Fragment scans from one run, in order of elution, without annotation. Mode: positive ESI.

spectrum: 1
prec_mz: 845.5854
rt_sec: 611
#mz  INTENSITY
117.091  22
186.124  46
233.173  31
244.163  37
273.186  21
447.291  32
505.337  30
563.378  31
621.420  27
842.105  76
842.603  57
843.100  50
843.614  32
845.585  100
END

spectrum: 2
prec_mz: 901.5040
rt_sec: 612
#mz  INTENSITY
149.095  5
249.108  6
283.263  12
284.265  20
293.132  6
309.277  23
310.283  8
337.105  5
353.300  5
513.392  12
557.430  13
899.567  9
899.664  13
901.504  100
END

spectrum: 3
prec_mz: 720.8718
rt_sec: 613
#mz  INTENSITY
115.076  23
117.089  48
157.122  42
175.132  100
186.123  21
233.174  42
247.825  29
283.260  89
284.266  36
291.218  53
465.344  19
505.339  32
563.372  22
621.414  35
END

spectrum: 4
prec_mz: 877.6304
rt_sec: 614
#mz  INTENSITY
309.278  100
310.281  35
395.000  19
513.387  39
514.397  23
557.416  18
806.439  17
844.571  23
873.577  21
874.584  40
874.659  27
875.584  26
875.649  21
877.637  81
END

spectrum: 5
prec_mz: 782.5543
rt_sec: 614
#mz  INTENSITY
115.074  37
117.090  56
175.130  88
186.120  35
233.175  66
364.170  43
420.235  100
505.335  36
563.390  37
564.374  40
737.507  48
779.609  35
780.568  42
780.654  36
END

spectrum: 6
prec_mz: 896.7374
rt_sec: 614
#mz  INTENSITY
183.211  9
283.263  100
284.262  18
309.275  15
310.281  8
321.235  7
337.105  7
376.995  14
406.179  7
451.064  10
563.178  8
893.510  10
893.554  8
896.738  24
END

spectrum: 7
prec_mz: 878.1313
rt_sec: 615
#mz  INTENSITY
183.208  25
221.131  16
249.114  22
309.276  100
310.282  31
513.393  47
557.421  25
845.090  23
874.566  23
874.659  29
875.590  25
875.646  27
876.631  27
878.128  77
END

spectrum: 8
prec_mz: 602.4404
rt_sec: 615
#mz  INTENSITY
151.078  12
189.054  19
207.063  37
225.075  100
280.172  10
281.132  10
317.169  15
345.203  16
365.130  14
490.321  15
545.378  13
599.446  12
600.430  14
602.438  85
END

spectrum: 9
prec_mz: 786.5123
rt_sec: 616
#mz  INTENSITY
184.070  10
228.206  7
260.233  8
309.277  31
318.165  8
726.480  10
727.525  10
783.545  12
783.588  10
783.867  19
784.205  19
784.542  12
784.599  13
786.507  100
END

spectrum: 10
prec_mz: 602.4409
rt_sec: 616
#mz  INTENSITY
161.054  10
179.065  12
207.063  14
225.074  57
281.135  13
317.170  67
318.174  16
319.180  12
337.196  11
345.198  14
433.251  10
490.316  19
600.417  20
602.440  100
END

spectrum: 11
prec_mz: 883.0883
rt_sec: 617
#mz  INTENSITY
309.277  42
310.278  19
513.387  23
878.720  25
878.773  18
879.649  23
879.726  61
880.115  47
880.547  29
880.606  85
880.736  33
881.119  63
881.586  64
883.086  100
END

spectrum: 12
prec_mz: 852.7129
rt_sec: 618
#mz  INTENSITY
89.060  5
131.070  8
183.205  7
184.075  5
227.232  5
265.257  10
283.260  100
284.272  18
309.280  12
327.292  6
849.662  8
850.560  7
850.694  6
852.716  40
END

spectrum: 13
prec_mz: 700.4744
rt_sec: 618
#mz  INTENSITY
256.130  10
262.261  10
309.278  10
310.285  8
320.152  26
417.217  9
419.243  7
528.326  7
585.428  7
630.534  10
640.448  11
641.459  9
697.548  18
700.478  100
END

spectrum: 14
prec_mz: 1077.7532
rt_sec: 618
#mz  INTENSITY
117.092  31
157.123  30
175.133  46
215.167  30
233.168  28
244.168  24
273.187  25
302.205  41
331.222  23
1074.272  58
1074.764  100
1075.273  84
1075.771  24
1077.751  84
END

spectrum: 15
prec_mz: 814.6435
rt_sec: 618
#mz  INTENSITY
159.134  9
185.076  7
233.173  9
283.255  11
323.107  8
341.125  8
355.030  7
505.340  8
517.359  9
531.406  9
747.596  7
811.535  8
812.597  18
814.645  100
END

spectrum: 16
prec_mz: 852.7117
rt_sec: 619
#mz  INTENSITY
89.059  6
184.067  5
199.173  6
201.161  5
227.240  5
283.263  100
284.264  21
309.280  6
491.357  6
517.383  5
849.692  5
850.532  5
850.583  7
852.712  28
END

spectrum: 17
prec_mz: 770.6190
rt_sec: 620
#mz  INTENSITY
117.093  13
260.235  13
285.269  15
293.203  11
329.322  9
388.246  12
427.284  9
570.520  23
588.540  9
702.499  9
767.570  13
768.518  9
768.597  9
770.619  100
END

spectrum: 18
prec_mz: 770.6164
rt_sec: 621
#mz  INTENSITY
115.077  9
175.138  17
233.172  14
243.210  12
278.246  10
283.259  10
284.258  12
332.184  14
412.370  9
535.251  11
726.145  10
767.575  11
768.558  15
770.617  100
END

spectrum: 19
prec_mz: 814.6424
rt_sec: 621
#mz  INTENSITY
99.080  11
113.060  10
117.091  20
255.241  8
284.265  16
307.258  9
365.134  20
473.361  27
474.373  8
505.355  10
725.813  8
811.634  15
812.572  14
814.644  100
END

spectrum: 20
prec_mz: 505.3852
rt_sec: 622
#mz  INTENSITY
95.050  7
159.078  5
181.102  5
185.149  5
216.142  7
221.118  6
233.124  5
236.134  5
249.132  5
365.113  5
391.269  6
417.329  4
503.357  11
505.381  100
END

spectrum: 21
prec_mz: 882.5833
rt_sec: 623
#mz  INTENSITY
133.084  13
309.275  100
310.281  58
364.258  18
459.129  13
513.392  28
557.421  22
878.126  19
878.733  42
879.732  62
880.116  65
880.605  76
880.720  30
882.588  79
END

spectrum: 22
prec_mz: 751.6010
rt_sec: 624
#mz  INTENSITY
133.089  6
175.115  7
291.194  7
299.169  8
309.283  8
310.279  16
311.297  15
312.294  9
409.380  9
457.320  9
475.384  7
749.516  8
749.612  8
751.609  100
END

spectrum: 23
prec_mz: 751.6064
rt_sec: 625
#mz  INTENSITY
97.064  11
309.276  17
311.218  12
311.293  32
312.302  21
337.103  11
338.100  12
439.244  8
499.326  9
747.597  9
748.597  9
749.533  12
749.609  11
751.602  100
END

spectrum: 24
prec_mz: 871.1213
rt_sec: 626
#mz  INTENSITY
117.092  62
157.121  32
175.132  100
233.175  73
244.164  38
273.190  32
291.214  29
331.235  26
349.260  29
447.289  38
708.635  27
868.644  45
869.146  48
871.121  90
END

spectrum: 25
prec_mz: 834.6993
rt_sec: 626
#mz  INTENSITY
139.115  2
177.109  3
309.278  100
310.279  19
311.283  6
336.297  2
353.305  7
518.387  2
519.369  3
520.384  2
634.581  3
799.570  2
831.616  3
834.698  15
END

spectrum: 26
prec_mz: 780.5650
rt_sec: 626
#mz  INTENSITY
115.075  43
117.094  43
157.120  39
175.133  100
186.122  51
233.174  53
244.160  34
465.374  35
467.302  31
505.331  34
563.370  32
621.413  38
737.506  28
780.569  33
END

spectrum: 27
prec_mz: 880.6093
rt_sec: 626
#mz  INTENSITY
175.132  10
233.097  8
271.253  7
309.277  100
310.284  10
335.301  7
513.391  19
514.404  12
557.420  20
877.629  26
878.130  60
878.641  17
878.731  57
880.605  59
END

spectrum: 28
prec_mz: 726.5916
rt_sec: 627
#mz  INTENSITY
117.093  25
175.132  20
233.170  16
273.183  17
380.242  19
389.246  15
409.266  18
409.766  14
447.286  15
467.304  20
505.333  16
621.426  17
679.452  18
726.597  100
END

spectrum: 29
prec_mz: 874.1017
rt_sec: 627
#mz  INTENSITY
175.132  27
215.145  34
233.174  20
273.186  25
309.279  31
389.250  28
447.290  34
505.333  24
563.375  22
679.452  21
871.120  39
871.625  87
872.131  29
874.100  100
END

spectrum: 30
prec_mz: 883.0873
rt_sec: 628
#mz  INTENSITY
309.278  72
310.279  38
311.287  13
513.409  13
878.661  17
878.723  37
879.630  17
879.731  35
880.107  83
880.610  100
880.735  21
881.112  80
881.481  12
883.084  51
END

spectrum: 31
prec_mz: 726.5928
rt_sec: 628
#mz  INTENSITY
117.089  14
175.136  13
313.193  14
371.240  11
389.251  23
496.324  16
496.833  11
505.327  10
525.847  11
563.368  13
621.412  15
679.460  17
680.464  12
726.592  100
END

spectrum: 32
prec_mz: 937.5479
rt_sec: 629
#mz  INTENSITY
206.143  2
227.129  2
244.159  2
255.226  2
325.286  2
395.025  3
396.022  2
413.028  2
526.163  2
589.344  2
873.604  2
935.530  35
935.703  5
937.548  100
END

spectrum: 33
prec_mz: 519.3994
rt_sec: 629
#mz  INTENSITY
107.087  6
109.071  8
159.111  8
202.128  5
211.849  8
232.063  6
233.110  16
235.130  100
289.132  6
295.127  6
316.302  7
516.413  7
517.394  16
519.403  20
END

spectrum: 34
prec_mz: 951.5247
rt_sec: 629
#mz  INTENSITY
183.102  9
189.090  8
231.173  5
309.279  6
310.282  5
394.305  5
651.334  7
754.401  7
874.109  11
874.604  5
949.117  7
949.560  8
949.634  7
951.532  100
END

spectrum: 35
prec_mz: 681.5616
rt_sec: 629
#mz  INTENSITY
109.099  8
199.148  5
221.148  8
267.121  4
284.264  6
337.102  61
337.270  5
338.106  24
365.134  100
366.138  25
397.288  4
493.391  5
679.535  9
681.567  71
END

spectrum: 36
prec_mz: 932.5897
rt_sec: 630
#mz  INTENSITY
393.011  24
395.023  100
396.024  26
411.020  39
413.036  85
414.039  20
467.071  40
469.095  75
470.099  32
523.145  35
525.158  69
581.226  23
655.298  34
841.508  25
END

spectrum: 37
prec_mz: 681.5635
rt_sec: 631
#mz  INTENSITY
163.111  3
169.122  3
199.165  7
283.263  6
284.264  7
285.265  4
337.103  52
338.106  11
365.133  100
366.136  22
678.525  4
678.560  3
679.502  11
681.563  70
END

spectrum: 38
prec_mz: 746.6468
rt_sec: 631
#mz  INTENSITY
133.085  6
177.109  6
279.230  7
283.184  6
309.277  100
310.281  25
311.292  21
335.213  6
337.102  7
728.888  5
743.571  8
744.505  6
744.557  11
746.636  16
END

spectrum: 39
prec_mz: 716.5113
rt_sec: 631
#mz  INTENSITY
117.092  16
157.126  19
175.132  30
186.119  14
227.238  11
233.171  14
283.263  100
291.219  20
407.306  11
447.296  13
521.406  10
563.378  11
564.380  17
714.558  13
END

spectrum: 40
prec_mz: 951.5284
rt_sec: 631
#mz  INTENSITY
205.153  7
253.180  6
309.275  6
628.451  6
873.607  8
874.093  9
947.639  6
948.617  6
948.718  10
949.125  8
949.554  36
949.630  9
949.747  11
951.523  100
END

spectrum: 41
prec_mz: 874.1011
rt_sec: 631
#mz  INTENSITY
175.132  18
186.124  34
215.143  28
244.165  29
273.187  30
302.207  24
447.293  15
505.333  19
679.457  17
737.498  15
871.119  37
871.623  72
872.125  26
874.101  100
END

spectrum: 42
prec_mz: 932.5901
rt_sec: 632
#mz  INTENSITY
393.010  15
395.022  81
413.032  100
414.035  17
467.083  19
469.093  59
470.095  14
523.142  18
525.159  68
526.165  15
581.224  23
655.293  24
711.351  24
841.491  18
END

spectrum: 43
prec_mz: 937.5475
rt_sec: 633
#mz  INTENSITY
396.027  3
397.030  1
413.031  5
414.036  2
469.106  3
470.104  1
525.155  1
526.171  2
600.223  1
767.416  1
881.469  1
935.536  16
935.689  1
937.547  100
END

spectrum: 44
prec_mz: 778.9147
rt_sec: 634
#mz  INTENSITY
117.092  100
157.123  41
175.133  94
204.154  28
233.174  100
273.178  28
305.870  31
331.212  27
349.256  26
371.098  38
447.296  29
505.335  33
679.460  38
737.501  35
END

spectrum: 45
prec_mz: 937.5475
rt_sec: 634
#mz  INTENSITY
283.261  2
323.038  1
395.022  2
396.031  2
413.031  7
414.040  5
469.099  2
470.100  4
525.164  2
526.164  1
712.360  2
934.586  2
935.534  19
937.548  100
END

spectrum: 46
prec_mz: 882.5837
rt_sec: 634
#mz  INTENSITY
149.095  17
309.277  70
310.281  33
513.393  24
878.135  17
878.620  17
878.719  41
879.132  27
879.610  23
879.738  56
880.111  100
880.604  76
880.743  19
882.586  70
END

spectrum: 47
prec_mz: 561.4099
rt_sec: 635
#mz  INTENSITY
171.122  5
249.107  8
255.228  16
261.144  9
275.122  19
275.152  8
277.162  4
299.312  5
303.191  8
311.195  4
559.394  16
559.454  6
559.509  34
561.409  100
END

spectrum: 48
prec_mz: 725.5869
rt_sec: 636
#mz  INTENSITY
117.091  9
175.130  8
233.172  7
284.266  13
389.248  12
438.285  9
447.288  14
496.327  9
496.832  7
505.334  14
563.379  12
621.415  17
680.468  8
725.587  100
END

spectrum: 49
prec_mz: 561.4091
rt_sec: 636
#mz  INTENSITY
93.069  4
163.072  5
169.121  4
174.103  4
233.012  4
244.131  5
255.233  8
275.124  8
277.142  7
325.302  5
558.411  7
559.386  9
559.514  34
561.408  100
END

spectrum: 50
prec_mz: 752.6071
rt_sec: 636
#mz  INTENSITY
147.103  6
169.082  5
175.157  6
177.086  6
227.196  7
228.211  8
311.295  16
312.288  8
411.364  7
749.527  20
749.603  12
750.520  9
750.577  7
752.603  100
END

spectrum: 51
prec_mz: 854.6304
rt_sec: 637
#mz  INTENSITY
117.095  26
159.138  16
175.132  47
233.172  18
283.263  15
285.209  13
287.180  12
309.277  60
475.296  13
513.396  12
851.685  15
852.619  19
852.704  85
854.629  100
END

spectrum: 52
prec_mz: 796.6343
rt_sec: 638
#mz  INTENSITY
135.116  5
213.124  6
284.271  5
303.151  5
311.301  8
312.301  15
337.096  8
365.132  7
792.573  5
792.688  5
793.543  11
794.493  6
794.649  9
796.635  100
END

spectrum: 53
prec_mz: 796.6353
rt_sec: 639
#mz  INTENSITY
93.068  7
99.083  5
166.072  6
309.274  7
311.291  7
312.286  8
341.186  6
485.300  7
554.373  5
629.470  6
793.565  13
794.573  6
794.710  7
796.634  100
END

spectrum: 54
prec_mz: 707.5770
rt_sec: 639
#mz  INTENSITY
151.091  6
309.280  7
310.279  10
311.293  19
312.301  7
365.135  100
366.135  30
369.244  6
443.354  8
704.515  8
705.475  8
705.523  14
705.583  6
707.578  85
END

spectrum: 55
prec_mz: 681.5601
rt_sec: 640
#mz  INTENSITY
199.169  4
283.263  7
284.264  6
285.265  4
337.103  30
338.107  19
339.102  3
365.134  100
366.140  19
401.225  9
409.256  3
679.498  4
679.543  8
681.561  70
END

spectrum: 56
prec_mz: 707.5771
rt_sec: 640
#mz  INTENSITY
135.119  5
153.092  6
269.248  5
293.177  6
309.281  5
311.292  19
337.100  6
338.113  5
365.136  100
366.136  34
704.508  14
705.484  9
705.567  5
707.577  76
END

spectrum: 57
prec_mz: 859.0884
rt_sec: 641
#mz  INTENSITY
99.081  35
117.088  42
166.129  25
233.173  27
309.276  100
310.282  55
513.387  34
855.628  66
855.708  35
856.112  44
856.563  25
856.623  57
856.683  35
859.090  90
END

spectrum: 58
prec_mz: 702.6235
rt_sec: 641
#mz  INTENSITY
109.103  8
147.117  7
177.110  7
309.278  100
310.282  23
311.292  15
312.297  7
365.131  18
387.252  7
417.219  18
699.487  8
699.562  14
700.474  10
700.570  11
END

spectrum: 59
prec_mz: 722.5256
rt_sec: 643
#mz  INTENSITY
117.091  29
157.122  17
175.132  18
233.175  24
283.262  100
284.265  18
291.216  8
302.208  7
389.250  8
447.292  12
505.334  12
621.414  8
679.458  8
720.633  38
END

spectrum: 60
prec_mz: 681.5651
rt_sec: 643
#mz  INTENSITY
183.094  4
199.169  8
283.263  6
297.279  4
337.104  38
338.107  4
339.109  4
365.134  86
366.137  20
367.138  4
678.487  7
679.487  6
679.535  11
681.561  100
END

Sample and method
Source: Homo sapiens
Acquired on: maXis
Study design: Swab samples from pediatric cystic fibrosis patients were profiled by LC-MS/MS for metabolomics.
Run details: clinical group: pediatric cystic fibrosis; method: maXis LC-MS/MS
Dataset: Pediatric CF samples
Accession: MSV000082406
